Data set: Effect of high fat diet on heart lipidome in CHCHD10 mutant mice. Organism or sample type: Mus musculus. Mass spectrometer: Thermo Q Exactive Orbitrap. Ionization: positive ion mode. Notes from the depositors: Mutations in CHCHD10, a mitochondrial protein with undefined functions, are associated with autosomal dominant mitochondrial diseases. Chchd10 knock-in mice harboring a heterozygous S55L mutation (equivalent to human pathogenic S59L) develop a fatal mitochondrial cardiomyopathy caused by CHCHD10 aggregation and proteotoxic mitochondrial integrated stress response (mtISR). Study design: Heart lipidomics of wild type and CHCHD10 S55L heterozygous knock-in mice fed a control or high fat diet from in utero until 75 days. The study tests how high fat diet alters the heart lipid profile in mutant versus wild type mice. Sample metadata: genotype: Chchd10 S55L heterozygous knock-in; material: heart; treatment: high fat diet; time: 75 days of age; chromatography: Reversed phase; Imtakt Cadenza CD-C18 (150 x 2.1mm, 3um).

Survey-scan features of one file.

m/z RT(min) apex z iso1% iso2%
672.5051 23.56 1.2e6 - - -
577.4247 23.56 1.1e6 - - -
901.6453 23.56 1.0e6 1 74 -
523.3777 23.56 9.7e5 - - -
727.5647 23.56 9.3e5 - - -
509.3623 23.56 9.1e5 1 40 -
591.4400 23.56 9.1e5 1 54 -
659.5020 23.56 8.7e5 - - -
399.2523 23.56 8.6e5 1 23 -
455.3148 23.56 7.8e5 - - -
441.2994 23.56 7.5e5 - - -
850.7834 23.56 7.3e5 1 55 -
468.3186 23.56 6.5e5 - - -
824.7678 23.56 6.3e5 - - -
836.7311 23.56 5.5e5 1 41 -
807.6264 23.56 5.0e5 - - -
767.5963 23.56 4.7e5 - - -
495.4400 23.56 4.3e5 - - -
549.3931 23.56 3.8e5 - - -
331.1900 23.56 3.8e5 - - -
771.6457 23.56 3.7e5 - - -
481.3306 23.56 3.2e5 - - -
740.6749 23.58 5.1e6 1 43 10
781.6117 23.58 2.1e6 1 47 -
944.8207 23.58 1.7e6 1 74 -
535.3776 23.58 1.5e6 1 43 -
671.5021 23.58 1.5e6 - - -
739.5651 23.58 1.4e6 1 46 -
467.3150 23.58 1.2e6 - - -
920.6724 23.58 8.3e5 - - -
932.7688 23.58 8.1e5 - - -
857.7405 23.58 7.8e5 - - -
984.8343 23.58 7.0e5 1 64 -
923.8451 23.58 5.9e5 - - -
976.8305 23.58 5.7e5 1 85 -
832.6688 23.58 5.6e5 - - -
861.7701 23.58 5.1e5 - - -
395.3666 23.58 4.7e5 - - -
736.0609 23.58 4.4e5 - - -
906.8077 23.58 4.3e5 - - -
643.4714 23.58 4.2e5 - - -
574.4908 23.58 4.1e5 - - -
1036.8633 23.60 1.8e6 1 61 12
823.6773 23.60 1.2e6 1 54 -
876.8013 23.60 1.1e6 1 69 -
906.7525 23.60 9.7e5 - - -
862.7848 23.60 8.8e5 1 83 -
547.4715 23.60 8.5e5 - - -
369.3510 23.60 8.3e5 - - -
976.7441 23.60 7.7e5 - - -
804.7786 23.60 7.7e5 1 77 -
606.5528 23.60 6.6e5 - - -
575.4088 23.60 6.0e5 - - -
831.7982 23.60 5.9e5 - - -
521.4561 23.60 5.5e5 - - -
519.4400 23.60 5.1e5 - - -
550.5913 23.62 1.9e6 1 40 -
1022.8115 23.62 1.8e6 1 70 -
933.7730 23.62 8.7e5 - - -
797.6641 23.62 7.3e5 - - -
849.6937 23.64 2.5e6 1 52 -
865.5527 23.64 1.7e6 1 58 -
902.8170 23.64 1.6e6 1 49 -
915.8192 23.64 1.3e6 - - -
372.3184 23.64 1.3e6 - - -
949.7250 23.64 8.7e5 - - -
975.7374 23.64 6.8e5 - - -
938.8160 23.66 4.0e6 1 69 -
754.6905 23.66 2.8e6 1 63 -
917.6981 23.66 2.1e6 1 93 -
914.7764 23.66 1.3e6 - - -
830.7932 23.66 1.2e6 - - -
968.7181 23.66 6.1e5 - - -
966.8473 23.69 5.9e6 1 79 -
913.8044 23.69 2.0e6 - - -
897.8633 23.69 1.8e6 - - -
956.8520 23.69 1.6e6 - - -
897.6798 23.69 1.5e6 - - -
929.8359 23.69 1.5e6 - - -
897.6974 23.69 1.0e6 - - -
899.7075 23.69 1.0e6 - - -
892.6850 23.69 7.3e5 - - -
597.4871 23.69 6.9e5 - - -
751.5600 23.69 5.7e5 - - -
780.7063 23.71 5.3e6 - - -
875.7077 23.71 4.2e6 1 56 -
952.8322 23.71 2.4e6 1 73 -
854.7288 23.71 9.5e5 - - -
904.7377 23.71 7.3e5 - - -
925.7240 23.73 4.7e6 1 57 -
951.7392 23.73 3.4e6 1 71 -
1004.8630 23.73 3.0e6 1 67 -
1030.8789 23.73 2.3e6 1 65 -
962.8166 23.73 1.3e6 - - -
1016.8608 23.73 1.3e6 1 80 -
941.6995 23.73 1.1e6 1 69 -
967.7137 23.73 1.1e6 - - -
409.3820 23.73 9.1e5 - - -
1066.8276 23.73 8.9e5 - - -
870.6817 23.73 7.1e5 - - -
426.4660 23.75 1.8e6 1 33 -
988.8301 23.75 1.1e6 1 64 -
891.6831 23.75 1.0e6 - - -
769.5555 23.75 6.3e5 - - -
781.7086 23.77 3.0e6 - - -
990.8471 23.77 2.1e6 1 86 -
958.7838 23.77 6.0e5 - - -
932.7776 23.77 4.1e5 - - -
832.7377 23.79 5.7e6 1 66 -
969.7267 23.79 9.5e5 1 68 -
737.0572 23.79 7.3e5 1 60 -
1003.7690 23.79 4.9e5 - - -
707.6518 23.79 4.2e5 - - -
920.8231 23.81 5.3e6 1 60 -
964.8314 23.81 3.1e6 1 53 -
1032.8914 23.81 2.7e6 - - -
1024.8292 23.81 2.5e6 1 74 -
894.8093 23.81 2.5e6 1 66 -
963.8143 23.81 1.2e6 - - -
977.7552 23.81 1.0e6 - - -
1056.8924 23.81 6.3e5 - - -
482.4040 23.81 4.8e5 - - -
953.7529 23.83 4.0e6 1 68 22
993.8644 23.83 3.3e6 - - -
908.7687 23.83 3.3e6 1 73 -
943.7125 23.83 2.6e6 1 53 18
905.7579 23.83 1.3e6 - - -
1061.8652 23.83 5.5e5 - - -
371.3150 23.85 4.1e6 - - -
934.7835 23.85 2.5e6 1 56 -
706.6482 23.85 1.1e6 - - -
623.5028 23.85 7.2e5 - - -
549.4872 23.87 2.5e6 - - -
878.8148 23.87 1.6e6 - - -
832.8110 23.87 1.3e6 - - -
867.6817 23.87 1.2e6 - - -
960.7984 23.87 1.1e6 - - -
797.7305 23.87 9.3e5 - - -
979.7684 23.87 6.0e5 - - -
851.7090 23.89 4.8e6 1 52 28
1018.8778 23.89 2.1e6 - - -
877.7985 23.89 1.4e6 - - -
523.4712 23.89 1.2e6 - - -
858.8255 23.89 1.1e6 - - -
881.7584 23.91 5.0e6 - - -
890.8163 23.91 4.1e6 1 60 -
893.6982 23.91 2.6e6 1 57 -
547.4709 23.91 2.0e6 - - -
825.6918 23.91 1.7e6 1 78 -
906.7525 23.91 1.6e6 - - -
882.7598 23.93 4.9e6 1 37 -
904.8287 23.93 4.6e6 1 66 -
939.8107 23.93 3.8e6 - - -
573.4869 23.93 2.8e6 - - -
855.7412 23.95 5.9e6 1 62 -
768.6643 23.95 3.8e6 1 58 -
919.7143 23.95 3.7e6 1 62 -
864.7995 23.95 1.4e6 - - -
917.8357 23.97 4.7e6 - - -
959.8713 23.97 3.1e6 - - -
1007.8808 24.01 5.9e6 - - -
992.8621 24.01 5.6e6 - - -
910.7839 24.01 3.6e6 1 76 -
1033.8944 24.01 2.7e6 - - -
782.7223 24.03 5.9e6 1 58 -
1019.8806 24.03 1.8e6 - - -
965.8293 24.03 1.7e6 - - -
902.7288 24.05 2.0e6 - - -
628.5372 24.07 9.8e5 - - -
865.7237 24.07 9.6e5 - - -
532.4102 24.07 9.2e5 - - -
409.3821 24.07 9.1e5 - - -
934.7927 24.07 7.8e5 - - -
792.7077 24.07 7.7e5 - - -
944.7671 24.07 7.6e5 - - -
1034.9079 24.09 4.5e6 1 66 33
1020.8928 24.09 3.9e6 1 63 -
945.7283 24.09 2.7e6 1 76 -
1026.8446 24.09 2.4e6 1 84 -
925.7066 24.09 2.3e6 - - -
971.7438 24.09 1.9e6 1 69 -
962.8139 24.09 1.5e6 1 89 -
980.7741 24.09 1.1e6 - - -
979.7717 24.09 9.5e5 - - -
936.7993 24.11 5.0e6 - - -
907.7720 24.11 2.3e6 - - -
625.5176 24.11 1.5e6 - - -
708.6641 24.11 8.3e5 - - -
886.8574 24.15 3.3e6 - - -
788.6134 24.15 3.2e6 - - -
938.8133 24.17 4.6e6 - - -
524.4758 24.17 2.0e6 - - -
549.4871 24.19 4.6e6 - - -
892.8292 24.19 2.9e6 - - -
922.7329 24.19 2.9e6 1 37 -
906.8467 24.21 4.7e6 1 60 -
875.6739 24.21 3.6e6 - - -
523.4721 24.21 3.2e6 - - -
893.8349 24.21 3.0e6 - - -
895.7147 24.25 5.6e6 1 41 -
